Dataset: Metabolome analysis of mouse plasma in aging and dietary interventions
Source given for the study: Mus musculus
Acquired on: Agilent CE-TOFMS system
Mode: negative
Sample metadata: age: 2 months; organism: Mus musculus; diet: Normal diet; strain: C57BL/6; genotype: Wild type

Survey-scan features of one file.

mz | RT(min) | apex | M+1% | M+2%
77.997 | 15.39 | 2.8e3 | - | -
61.652 | 15.39 | 1.7e3 | - | -
59.608 | 15.40 | 1.6e4 | - | -
118.502 | 15.40 | 2.0e3 | - | -
96.970 | 15.40 | 1.6e3 | - | -
118.477 | 15.41 | 2.1e3 | - | -
212.001 | 15.42 | 6.7e3 | - | -
131.036 | 15.42 | 1.9e3 | - | -
121.458 | 15.43 | 2.0e3 | - | -
137.047 | 15.43 | 1.7e3 | - | -
59.720 | 15.44 | 1.2e4 | - | -
118.337 | 15.45 | 2.3e3 | - | -
124.035 | 15.45 | 1.6e3 | - | -
194.989 | 15.45 | 1.6e3 | - | -
59.743 | 15.46 | 1.3e4 | - | -
60.636 | 15.46 | 3.7e3 | - | -
118.508 | 15.46 | 2.1e3 | - | -
61.446 | 15.48 | 1.8e3 | - | -
137.044 | 15.48 | 1.8e3 | - | -
77.993 | 15.49 | 2.6e3 | - | -
118.667 | 15.50 | 1.8e3 | - | -
96.970 | 15.50 | 1.7e3 | - | -
120.907 | 15.51 | 2.9e3 | - | -
58.678 | 15.52 | 4.0e3 | - | -
106.022 | 15.52 | 1.8e3 | - | -
62.032 | 15.53 | 2.4e3 | - | -
61.596 | 15.53 | 1.8e3 | - | -
118.717 | 15.53 | 1.8e3 | - | -
59.815 | 15.54 | 1.0e4 | - | -
120.173 | 15.55 | 8.2e3 | - | -
123.993 | 15.55 | 1.8e3 | - | -
61.564 | 15.55 | 1.7e3 | - | -
60.166 | 15.58 | 7.3e3 | - | -
61.382 | 15.58 | 1.9e3 | - | -
118.964 | 15.58 | 1.9e3 | - | -
121.663 | 15.58 | 1.7e3 | - | -
60.338 | 15.59 | 5.2e3 | - | -
77.023 | 15.59 | 1.9e3 | - | -
60.266 | 15.60 | 5.8e3 | - | -
121.445 | 15.60 | 2.1e3 | - | -
